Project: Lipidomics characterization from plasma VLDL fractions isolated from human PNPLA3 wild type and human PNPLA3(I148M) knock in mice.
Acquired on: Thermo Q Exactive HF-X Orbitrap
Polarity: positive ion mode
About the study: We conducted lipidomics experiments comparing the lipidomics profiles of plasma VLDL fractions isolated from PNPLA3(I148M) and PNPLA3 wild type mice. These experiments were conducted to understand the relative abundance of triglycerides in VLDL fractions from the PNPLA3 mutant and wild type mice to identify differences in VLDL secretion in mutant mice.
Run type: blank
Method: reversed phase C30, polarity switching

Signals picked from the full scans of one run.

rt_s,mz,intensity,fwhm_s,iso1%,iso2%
1227,896.7714,2.1e5,7,-,-
1227,301.1261,1.5e5,32,-,-
1227,513.4199,1.3e5,4,-,-
1227,267.1433,1.3e5,8,-,-
1227,228.1456,1.2e5,18,-,-
1227,264.1811,1.2e5,31,-,-
1227,458.3394,1.1e5,8,-,-
1227,353.2296,1.1e5,8,-,-
1227,689.6929,1.1e5,5,-,-
1227,392.2877,1.0e5,4,-,-
1228,339.2138,1.6e5,24,-,-
1228,725.6880,1.2e5,19,-,-
1229,210.0851,1.6e5,39,-,-
1229,549.5367,1.1e5,3,-,-
1230,931.9179,1.7e5,5,-,-
1230,432.2383,1.5e5,84,-,-
1230,341.1570,1.4e5,23,-,-
1230,293.2086,1.4e5,36,-,-
1230,299.2193,1.4e5,10,-,-
1230,279.1573,1.2e5,5,-,-
1231,951.8859,1.9e5,6,-,-
1231,477.4783,1.3e5,46,-,-
1231,321.2643,1.5e5,38,-,-
1231,1039.9512,1.2e5,4,-,-
1231,325.2599,1.0e5,9,-,-
1232,339.1775,2.0e5,442,-,-
1232,381.3404,2.0e5,27,-,-
1232,261.1962,1.8e5,72,-,-
1232,283.1874,1.7e5,447,-,-
1232,304.1212,1.6e5,25,-,-
1232,429.3189,1.5e5,37,-,-
1232,245.1608,1.4e5,25,-,-
1232,723.5225,1.4e5,11,-,-
1232,243.0193,1.3e5,11,-,-
1232,279.1439,1.3e5,29,-,-
1232,249.0959,1.2e5,10,-,-
1232,283.0701,1.1e5,7,-,-
1233,337.1604,1.3e5,10,-,-
1233,497.4247,1.2e5,12,-,-
1233,225.2073,1.2e5,13,-,-
1233,458.3396,1.2e5,7,-,-
1234,212.1394,1.7e5,20,-,-
1234,251.1253,1.4e5,47,-,-
1234,357.1519,1.3e5,15,-,-
1234,229.1914,1.2e5,6,-,-
1235,372.2802,1.9e5,218,-,-
1235,231.1201,1.8e5,85,-,-
1235,311.1446,1.7e5,172,-,-
1235,270.1560,1.2e5,11,-,-
1235,686.6559,1.2e5,18,-,-
1235,312.2024,1.1e5,10,-,-
1235,240.1899,1.1e5,11,-,-
1236,335.2191,1.4e5,33,-,-
1236,230.2479,1.4e5,11,-,-
1237,281.2336,1.2e5,5,-,-
1238,258.1561,1.4e5,43,-,-
1238,204.1343,1.2e5,11,-,-
1238,311.2077,1.1e5,12,-,-
1238,661.6614,1.9e5,72,-,-
1238,364.3055,1.5e5,12,-,-
1238,367.1709,1.4e5,12,-,-
1238,222.1714,1.3e5,13,-,-
1239,266.1476,1.9e5,77,-,-
1239,706.5943,1.5e5,18,-,-
1240,689.6435,1.6e5,16,-,-
1240,204.1240,1.5e5,16,-,-
1240,257.1143,1.2e5,8,-,-
1241,419.3151,1.5e5,25,-,-
1241,430.3643,1.4e5,25,-,-
1241,297.1671,1.4e5,87,-,-
1241,224.1586,1.2e5,11,-,-
1241,444.1864,1.2e5,6,-,-
1241,242.1247,1.2e5,6,-,-
1242,335.9782,1.8e5,89,-,-
1242,323.1826,1.8e5,277,-,-
1242,744.6732,1.7e5,21,-,-
1242,293.1970,1.4e5,11,-,-
1242,275.1466,1.4e5,18,-,-
1242,262.0503,1.3e5,8,-,-
1242,203.1504,1.1e5,9,-,-
1244,295.2128,2.1e5,90,-,-
1244,969.8920,1.7e5,11,-,-
1244,365.1926,1.3e5,10,-,-
1244,295.1514,1.0e5,11,-,-
1245,327.2017,1.3e5,8,-,-
1245,305.1573,1.1e5,13,-,-
1245,414.2698,1.9e5,308,-,-
1245,549.5368,1.2e5,14,-,-
1246,787.6861,1.9e5,7,-,-
1246,245.1362,1.4e5,4,-,-
1246,458.3393,1.0e5,9,-,-
1247,686.6556,1.1e5,8,-,-
1247,309.1672,1.1e5,7,-,-
1247,285.1921,9.8e4,5,-,-
1247,324.2024,9.7e4,8,-,-
1247,241.1547,9.6e4,10,-,-
1248,220.1057,1.7e5,70,-,-
1248,393.2972,1.1e5,5,-,-
1248,354.2850,9.4e4,20,-,-
1249,288.2532,1.4e5,18,-,-
